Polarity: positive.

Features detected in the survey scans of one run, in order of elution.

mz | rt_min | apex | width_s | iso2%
346.033 | 1.87 | 2.0e4 | 2 | -
327.059 | 1.87 | 1.7e4 | 2 | -
542.067 | 1.87 | 1.7e4 | 2 | -
653.111 | 1.87 | 1.7e4 | 2 | -
136.061 | 1.87 | 1.3e4 | 3 | -
112.050 | 1.87 | 1.3e4 | 3 | -
388.009 | 1.87 | 5.6e3 | 2 | -
691.064 | 1.87 | 4.2e3 | 3 | -
271.667 | 1.87 | 3.8e3 | 3 | -
631.082 | 1.87 | 3.5e3 | 2 | -
413.204 | 1.88 | 4.5e3 | 4 | -
556.004 | 1.88 | 3.7e3 | 2 | -
152.056 | 1.88 | 2.0e4 | 2 | -
669.106 | 1.88 | 1.5e4 | 2 | 5
458.272 | 1.88 | 8.0e3 | 3 | -
335.057 | 1.88 | 4.2e3 | 1 | -
153.039 | 1.88 | 3.7e3 | 2 | -
339.165 | 1.88 | 3.7e3 | 2 | -
518.055 | 1.88 | 3.1e3 | 1 | -
479.580 | 1.89 | 1.7e4 | 2 | -
310.176 | 1.89 | 1.0e4 | 6 | -
354.026 | 1.89 | 9.0e3 | 2 | -
498.554 | 1.89 | 8.1e3 | 2 | -
517.527 | 1.89 | 3.2e3 | 2 | -
493.292 | 1.89 | 3.2e3 | 2 | -
263.068 | 1.90 | 1.8e4 | 3 | -
267.133 | 1.90 | 5.8e3 | 3 | -
418.229 | 1.90 | 4.0e3 | 3 | -
254.161 | 1.90 | 3.6e3 | 2 | -
263.071 | 1.90 | 1.6e4 | 3 | -
333.990 | 1.90 | 1.3e4 | 3 | -
188.067 | 1.90 | 8.5e3 | 3 | -
407.237 | 1.90 | 7.7e3 | 3 | -
391.093 | 1.90 | 6.9e3 | 3 | -
294.144 | 1.90 | 4.7e3 | 2 | -
692.043 | 1.90 | 4.3e3 | 2 | -
486.284 | 1.90 | 3.8e3 | 3 | -
102.046 | 1.91 | 2.0e4 | 2 | -
91.054 | 1.91 | 1.7e4 | 2 | -
572.137 | 1.91 | 1.6e4 | 2 | -
654.095 | 1.91 | 1.6e4 | 2 | 6
267.029 | 1.91 | 1.5e4 | 3 | -
119.071 | 1.91 | 1.5e4 | 2 | -
131.049 | 1.91 | 1.2e4 | 2 | -
204.033 | 1.91 | 1.1e4 | 2 | -
302.000 | 1.91 | 9.9e3 | 2 | -
93.070 | 1.91 | 9.0e3 | 2 | -
234.059 | 1.91 | 8.9e3 | 3 | -
453.065 | 1.91 | 8.3e3 | 2 | -
77.038 | 1.91 | 7.8e3 | 2 | -
245.061 | 1.91 | 6.7e3 | 3 | -
388.084 | 1.91 | 5.0e3 | 1 | -
117.056 | 1.91 | 4.9e3 | 2 | -
286.574 | 1.91 | 4.7e3 | 2 | -
120.872 | 1.91 | 4.4e3 | 1 | -
233.552 | 1.91 | 4.4e3 | 2 | -
272.021 | 1.91 | 4.3e3 | 3 | -
352.000 | 1.91 | 3.9e3 | 3 | -
467.078 | 1.91 | 3.4e3 | 2 | -
210.050 | 1.91 | 3.4e3 | 3 | -
281.113 | 1.92 | 1.2e4 | 2 | -
550.118 | 1.92 | 6.9e3 | 2 | -
491.585 | 1.92 | 3.6e3 | 2 | -
279.092 | 1.92 | 6.5e3 | 94 | -
439.596 | 1.92 | 4.8e3 | 2 | -
573.143 | 1.93 | 1.1e4 | 2 | -
589.138 | 1.93 | 9.0e3 | 2 | -
629.135 | 1.93 | 4.3e3 | 2 | -
495.170 | 1.93 | 3.9e3 | 2 | -
436.253 | 1.93 | 3.2e3 | 3 | -
414.270 | 1.93 | 1.1e4 | 3 | -
306.050 | 1.93 | 9.5e3 | 2 | -
462.101 | 1.93 | 6.5e3 | 2 | -
479.285 | 1.93 | 4.8e3 | 2 | -
440.087 | 1.93 | 3.4e3 | 3 | -
336.069 | 1.94 | 1.7e4 | 2 | 7
244.165 | 1.94 | 1.6e4 | 2 | -
357.248 | 1.94 | 1.1e4 | 2 | 13
207.639 | 1.94 | 9.2e3 | 2 | -
298.115 | 1.94 | 6.8e3 | 1 | -
343.233 | 1.94 | 4.4e3 | 2 | -
490.279 | 1.94 | 3.5e3 | 2 | -
472.281 | 1.94 | 9.6e3 | 2 | -
483.271 | 1.94 | 9.5e3 | 2 | -
179.128 | 1.94 | 4.1e3 | 3 | -
278.160 | 1.96 | 5.7e3 | 2 | -
285.169 | 1.96 | 4.0e3 | 2 | -
459.601 | 1.96 | 3.3e3 | 1 | -
240.102 | 1.96 | 1.7e4 | 2 | -
169.046 | 1.96 | 5.0e3 | 5 | -
262.083 | 1.96 | 4.9e3 | 2 | -
136.061 | 1.97 | 1.6e4 | 2 | -
342.165 | 1.97 | 9.9e3 | 2 | -
350.217 | 1.97 | 4.8e3 | 2 | -
412.249 | 1.97 | 3.2e3 | 3 | -
398.177 | 1.97 | 3.2e3 | 2 | -
402.891 | 1.97 | 3.5e3 | 2 | -
310.128 | 1.98 | 1.2e4 | 3 | -
515.319 | 1.98 | 6.7e3 | 2 | -
574.129 | 1.98 | 6.0e3 | 2 | -
328.139 | 1.98 | 5.7e3 | 3 | -
298.039 | 1.98 | 3.3e3 | 2 | -
305.086 | 1.98 | 1.2e4 | 2 | -
328.693 | 1.98 | 7.6e3 | 2 | -
589.779 | 1.98 | 4.3e3 | 2 | -
265.080 | 1.99 | 6.0e3 | 2 | -
408.220 | 1.99 | 5.8e3 | 2 | -
498.230 | 1.99 | 5.2e3 | 2 | -
371.540 | 1.99 | 3.6e3 | 3 | -
137.044 | 1.99 | 3.4e3 | 2 | -
509.219 | 1.99 | 1.4e4 | 2 | -
487.237 | 1.99 | 7.4e3 | 2 | -
520.211 | 1.99 | 3.8e3 | 2 | -
430.740 | 1.99 | 3.7e3 | 2 | -
237.087 | 2.00 | 6.0e3 | 1 | -
370.205 | 2.00 | 3.6e3 | 2 | -
202.012 | 2.01 | 5.4e3 | 10 | -
294.143 | 2.01 | 3.3e3 | 3 | -
546.804 | 2.01 | 1.3e4 | 2 | -
377.520 | 2.01 | 4.7e3 | 2 | -
565.779 | 2.01 | 3.6e3 | 3 | -
497.766 | 2.01 | 3.4e3 | 2 | -
504.774 | 2.01 | 3.1e3 | 2 | -
88.954 | 2.02 | 2.0e4 | 3 | -
198.940 | 2.02 | 1.2e4 | 1 | -
280.100 | 2.02 | 8.2e3 | 2 | -
231.908 | 2.02 | 5.9e3 | 9 | -
350.836 | 2.02 | 5.6e3 | 3 | -
100.112 | 2.02 | 5.6e3 | 1 | -
88.023 | 2.02 | 5.3e3 | 10 | -
77.039 | 2.02 | 4.9e3 | 1 | -
558.291 | 2.02 | 4.7e3 | 1 | -
221.090 | 2.02 | 4.4e3 | 3 | -
381.699 | 2.02 | 7.6e3 | 2 | -
185.022 | 2.03 | 1.1e4 | 84 | -
118.121 | 2.03 | 5.4e3 | 22 | -
374.875 | 2.03 | 4.3e3 | 3 | -
298.040 | 2.03 | 3.3e3 | 4 | -
236.070 | 2.04 | 4.4e3 | 4 | -
326.144 | 2.04 | 3.2e3 | 1 | -
389.238 | 2.04 | 4.3e3 | 3 | -
390.189 | 2.05 | 3.2e3 | 3 | -
247.128 | 2.06 | 1.8e4 | 2 | -
472.239 | 2.06 | 9.8e3 | 2 | -
273.061 | 2.06 | 9.1e3 | 1 | -
137.044 | 2.06 | 6.6e3 | 2 | -
201.123 | 2.06 | 5.2e3 | 3 | -
376.169 | 2.06 | 3.9e3 | 1 | -
365.240 | 2.07 | 8.2e3 | 2 | -
295.127 | 2.07 | 2.2e4 | 2 | -
276.181 | 2.07 | 6.7e3 | 2 | -
139.018 | 2.08 | 1.1e4 | 132 | -
457.752 | 2.08 | 8.7e3 | 2 | -
271.913 | 2.08 | 3.3e3 | 11 | -
468.744 | 2.08 | 1.1e4 | 2 | -
360.201 | 2.08 | 1.1e4 | 2 | -
290.944 | 2.08 | 7.8e3 | 25 | -
280.126 | 2.08 | 4.5e3 | 2 | -
417.712 | 2.09 | 4.0e3 | 2 | -
298.043 | 2.09 | 3.4e3 | 7 | -
221.653 | 2.11 | 7.4e3 | 2 | -
439.183 | 2.11 | 5.6e3 | 3 | -
383.026 | 2.11 | 4.1e3 | 2 | -
279.168 | 2.11 | 1.5e4 | 2 | -
202.106 | 2.11 | 9.7e3 | 1 | -
299.091 | 2.11 | 8.5e3 | 2 | -
317.101 | 2.11 | 8.0e3 | 2 | -
150.048 | 2.11 | 7.6e3 | 2 | -
129.535 | 2.11 | 5.4e3 | 2 | -
138.540 | 2.11 | 5.4e3 | 2 | -
339.164 | 2.11 | 3.1e3 | 2 | -
236.073 | 2.12 | 4.4e3 | 3 | -
366.696 | 2.12 | 4.8e3 | 2 | -
233.149 | 2.13 | 6.0e3 | 2 | -
367.704 | 2.13 | 5.4e3 | 2 | -
189.121 | 2.13 | 4.8e3 | 2 | -
367.950 | 2.13 | 4.4e3 | 2 | -
489.935 | 2.13 | 3.6e3 | 2 | -
252.071 | 2.14 | 1.2e4 | 2 | -
281.147 | 2.14 | 9.5e3 | 2 | -
310.176 | 2.14 | 4.6e3 | 3 | -
442.226 | 2.15 | 8.6e3 | 3 | -
300.687 | 2.15 | 3.9e3 | 2 | -
406.200 | 2.15 | 5.0e3 | 2 | -
450.261 | 2.16 | 1.8e4 | 2 | -
201.122 | 2.16 | 6.7e3 | 2 | -
461.251 | 2.16 | 5.4e3 | 2 | -
229.118 | 2.16 | 5.3e3 | 3 | -
345.250 | 2.16 | 3.4e3 | 2 | -
120.080 | 2.16 | 1.8e4 | 2 | -
223.105 | 2.16 | 1.5e4 | 2 | -
240.594 | 2.16 | 3.1e3 | 3 | -
423.223 | 2.17 | 5.9e3 | 2 | -
416.283 | 2.17 | 4.7e3 | 2 | -
260.195 | 2.17 | 3.6e3 | 2 | -
70.012 | 2.18 | 4.7e3 | 116 | -
326.170 | 2.18 | 3.6e3 | 3 | -
243.130 | 2.18 | 8.3e3 | 2 | -
406.233 | 2.18 | 3.8e3 | 2 | -
390.214 | 2.18 | 3.4e3 | 2 | -
557.342 | 2.18 | 3.1e3 | 2 | -
349.146 | 2.19 | 6.0e3 | 2 | -
430.726 | 2.19 | 4.9e3 | 2 | -
612.820 | 2.19 | 1.9e4 | 2 | -
128.019 | 2.19 | 1.6e4 | 232 | -
421.531 | 2.19 | 9.9e3 | 2 | -
302.413 | 2.19 | 9.1e3 | 3 | -
490.785 | 2.19 | 7.1e3 | 2 | -
302.663 | 2.19 | 5.5e3 | 2 | -
384.510 | 2.19 | 5.3e3 | 2 | -
489.265 | 2.19 | 5.0e3 | 2 | -
631.794 | 2.19 | 4.6e3 | 2 | -
307.163 | 2.19 | 4.2e3 | 2 | -
370.232 | 2.19 | 4.1e3 | 2 | -
659.340 | 2.19 | 3.6e3 | 2 | -
316.402 | 2.19 | 3.5e3 | 2 | -
397.205 | 2.20 | 5.3e3 | 3 | -
306.914 | 2.20 | 5.3e3 | 2 | -
543.621 | 2.20 | 4.4e3 | 2 | -
207.109 | 2.20 | 3.3e3 | 2 | -
306.147 | 2.20 | 3.3e3 | 2 | -
236.073 | 2.21 | 3.8e3 | 3 | -
384.721 | 2.21 | 3.4e3 | 2 | -
482.757 | 2.22 | 2.0e4 | 2 | -
334.158 | 2.22 | 7.1e3 | 2 | -
403.555 | 2.22 | 6.7e3 | 3 | -
169.046 | 2.22 | 5.7e3 | 256 | -
334.826 | 2.22 | 3.7e3 | 2 | -
297.168 | 2.23 | 3.9e3 | 2 | -
228.100 | 2.23 | 3.6e3 | 2 | -
347.858 | 2.23 | 3.1e3 | 3 | -
365.212 | 2.23 | 1.7e4 | 2 | -
521.284 | 2.23 | 4.9e3 | 3 | -
517.265 | 2.23 | 3.3e3 | 2 | -
257.975 | 2.24 | 9.4e3 | 23 | -
302.687 | 2.24 | 3.6e3 | 2 | -
394.719 | 2.24 | 3.3e3 | 3 | -
302.195 | 2.24 | 2.0e4 | 2 | -
485.359 | 2.24 | 9.4e3 | 2 | -
427.218 | 2.25 | 3.2e3 | 3 | -
391.227 | 2.26 | 1.1e4 | 2 | -
202.013 | 2.26 | 5.3e3 | 103 | -
231.907 | 2.27 | 3.8e3 | 23 | -
748.402 | 2.27 | 3.6e3 | 3 | -
142.976 | 2.27 | 1.2e4 | 24 | -
748.393 | 2.27 | 3.6e3 | 2 | -
126.989 | 2.27 | 3.2e3 | 23 | -
449.727 | 2.28 | 6.0e3 | 2 | -
460.718 | 2.28 | 4.5e3 | 2 | -
253.121 | 2.28 | 3.8e3 | 2 | -
475.752 | 2.29 | 8.7e3 | 2 | -
194.152 | 2.29 | 4.6e3 | 22 | -
454.738 | 2.29 | 3.9e3 | 2 | -
383.559 | 2.29 | 3.8e3 | 2 | -
500.923 | 2.29 | 9.3e3 | 2 | -
560.769 | 2.29 | 4.8e3 | 2 | -
340.684 | 2.29 | 3.6e3 | 3 | -
579.275 | 2.29 | 3.3e3 | 2 | -
636.295 | 2.30 | 7.9e3 | 3 | -
239.145 | 2.30 | 6.5e3 | 3 | -
647.286 | 2.30 | 5.8e3 | 2 | -
255.945 | 2.30 | 1.4e4 | 2 | -
320.077 | 2.30 | 1.4e4 | 2 | -
561.814 | 2.30 | 4.4e3 | 2 | -
230.141 | 2.30 | 3.8e3 | 4 | -
464.267 | 2.30 | 3.7e3 | 2 | -
400.464 | 2.31 | 5.1e3 | 2 | -
400.714 | 2.31 | 4.8e3 | 2 | -
561.568 | 2.31 | 4.4e3 | 3 | -
543.805 | 2.31 | 3.9e3 | 2 | -
588.817 | 2.31 | 3.7e3 | 2 | -
571.057 | 2.31 | 3.6e3 | 3 | -
395.408 | 2.31 | 3.3e3 | 2 | -
533.617 | 2.31 | 3.2e3 | 2 | -
494.258 | 2.31 | 6.4e3 | 2 | -
494.008 | 2.31 | 6.4e3 | 2 | -
477.254 | 2.31 | 6.1e3 | 2 | -
207.070 | 2.31 | 4.4e3 | 3 | -
544.060 | 2.31 | 3.6e3 | 2 | -
395.608 | 2.31 | 3.3e3 | 2 | -
551.561 | 2.32 | 6.3e3 | 2 | -
551.309 | 2.32 | 5.7e3 | 2 | -
734.741 | 2.32 | 3.5e3 | 2 | -
569.319 | 2.32 | 3.5e3 | 2 | -
334.139 | 2.32 | 7.4e3 | 2 | -
346.220 | 2.33 | 8.3e3 | 2 | -
348.176 | 2.33 | 6.7e3 | 3 | -
243.184 | 2.33 | 1.7e4 | 2 | -
229.155 | 2.33 | 9.2e3 | 4 | -
354.208 | 2.33 | 6.0e3 | 2 | -
276.181 | 2.33 | 5.6e3 | 2 | -
223.105 | 2.33 | 4.9e3 | 2 | -
159.091 | 2.34 | 2.3e4 | 2 | -
143.071 | 2.34 | 2.2e4 | 1 | -
188.318 | 2.34 | 1.9e4 | 2 | -
115.053 | 2.34 | 1.8e4 | 2 | -
243.044 | 2.34 | 8.9e3 | 2 | -
306.039 | 2.34 | 8.4e3 | 2 | -
373.001 | 2.34 | 8.2e3 | 2 | -
447.134 | 2.34 | 7.4e3 | 2 | -
622.075 | 2.34 | 7.0e3 | 3 | -
302.078 | 2.34 | 6.9e3 | 2 | -
120.080 | 2.34 | 5.7e3 | 3 | -
244.165 | 2.34 | 3.9e3 | 2 | -
341.015 | 2.34 | 3.2e3 | 2 | -
289.049 | 2.34 | 2.5e4 | 2 | -
117.056 | 2.34 | 2.0e4 | 2 | -
132.080 | 2.34 | 1.9e4 | 2 | -
227.078 | 2.34 | 1.7e4 | 2 | -
130.064 | 2.34 | 1.2e4 | 2 | -
142.065 | 2.34 | 1.2e4 | 2 | -
178.133 | 2.34 | 9.9e3 | 2 | -
622.328 | 2.34 | 9.7e3 | 3 | -
145.083 | 2.34 | 7.7e3 | 2 | -
590.318 | 2.34 | 7.2e3 | 2 | -
284.071 | 2.34 | 6.9e3 | 2 | -
389.203 | 2.34 | 5.8e3 | 2 | -
235.671 | 2.34 | 5.4e3 | 3 | -
442.993 | 2.34 | 5.3e3 | 3 | -
443.241 | 2.34 | 5.3e3 | 2 | -
470.332 | 2.34 | 5.1e3 | 2 | -
160.075 | 2.34 | 4.7e3 | 2 | -
498.063 | 2.34 | 4.4e3 | 3 | -
622.827 | 2.34 | 3.5e3 | 3 | -
497.862 | 2.34 | 3.5e3 | 3 | -
193.519 | 2.34 | 3.3e3 | 2 | -
261.143 | 2.35 | 4.6e3 | 2 | -
366.184 | 2.35 | 2.0e4 | 2 | -
548.772 | 2.35 | 1.3e4 | 2 | -
416.250 | 2.35 | 9.7e3 | 2 | -
426.737 | 2.35 | 3.8e3 | 2 | -
720.395 | 2.35 | 3.1e3 | 3 | -
378.833 | 2.36 | 3.7e3 | 2 | -
279.092 | 2.37 | 6.1e3 | 25 | -
422.146 | 2.37 | 3.6e3 | 2 | -
323.170 | 2.37 | 3.3e3 | 2 | -
543.316 | 2.37 | 8.4e3 | 2 | -
405.602 | 2.37 | 7.9e3 | 2 | -
378.640 | 2.37 | 6.1e3 | 2 | -
367.653 | 2.37 | 6.0e3 | 3 | -
531.216 | 2.37 | 4.0e3 | 2 | -
772.248 | 2.37 | 3.2e3 | 2 | -
410.224 | 2.38 | 4.0e3 | 2 | -
577.264 | 2.38 | 2.2e4 | 2 | -
475.505 | 2.38 | 1.7e4 | 3 | -
475.252 | 2.38 | 1.7e4 | 3 | -
633.332 | 2.38 | 1.6e4 | 2 | -
441.331 | 2.38 | 9.2e3 | 2 | -
484.739 | 2.38 | 5.2e3 | 2 | -
379.635 | 2.38 | 4.4e3 | 3 | -
476.004 | 2.38 | 3.7e3 | 2 | -
485.237 | 2.38 | 3.4e3 | 3 | -
645.979 | 2.38 | 3.3e3 | 2 | -
658.839 | 2.39 | 5.0e3 | 3 | -
332.181 | 2.39 | 4.9e3 | 5 | -
484.990 | 2.39 | 4.6e3 | 2 | -
480.781 | 2.39 | 4.0e3 | 2 | -
509.606 | 2.40 | 7.0e3 | 2 | -
456.234 | 2.40 | 6.3e3 | 2 | -
459.242 | 2.40 | 6.2e3 | 2 | -
310.199 | 2.40 | 5.7e3 | 2 | -
873.513 | 2.40 | 5.2e3 | 2 | -
464.794 | 2.40 | 4.0e3 | 2 | -
304.490 | 2.40 | 3.7e3 | 2 | -
448.747 | 2.41 | 8.2e3 | 2 | -
276.181 | 2.41 | 5.4e3 | 1 | -
590.306 | 2.41 | 5.1e3 | 3 | -
261.143 | 2.42 | 7.1e3 | 2 | -
392.713 | 2.42 | 6.1e3 | 3 | -
329.692 | 2.42 | 4.8e3 | 2 | -
471.784 | 2.43 | 9.3e3 | 3 | -
718.307 | 2.43 | 9.2e3 | 2 | -
547.621 | 2.43 | 7.7e3 | 2 | -
362.191 | 2.43 | 7.1e3 | 2 | -
378.631 | 2.43 | 6.3e3 | 2 | -
339.161 | 2.43 | 4.1e3 | 2 | -
507.268 | 2.43 | 3.2e3 | 5 | -
293.701 | 2.43 | 1.5e4 | 2 | -
416.287 | 2.43 | 9.7e3 | 2 | -
586.391 | 2.43 | 7.3e3 | 2 | -
231.169 | 2.43 | 5.2e3 | 2 | -
326.168 | 2.43 | 3.4e3 | 3 | -
255.942 | 2.44 | 1.5e4 | 8 | -
283.175 | 2.44 | 1.2e4 | 2 | -
475.915 | 2.44 | 7.5e3 | 2 | -
429.253 | 2.44 | 3.8e3 | 3 | -
686.317 | 2.44 | 1.0e4 | 2 | -
362.634 | 2.44 | 5.3e3 | 3 | -
368.126 | 2.45 | 7.9e3 | 2 | -
324.135 | 2.45 | 7.4e3 | 2 | -
406.554 | 2.46 | 1.2e4 | 2 | -
316.211 | 2.46 | 1.0e4 | 2 | -
609.325 | 2.46 | 8.8e3 | 2 | -
419.204 | 2.46 | 4.4e3 | 2 | -
622.313 | 2.46 | 4.7e3 | 3 | -
336.705 | 2.46 | 3.7e3 | 2 | -
547.949 | 2.47 | 7.8e3 | 3 | -
418.198 | 2.47 | 3.1e3 | 2 | -
437.728 | 2.48 | 1.5e4 | 2 | -
470.722 | 2.48 | 5.9e3 | 2 | -
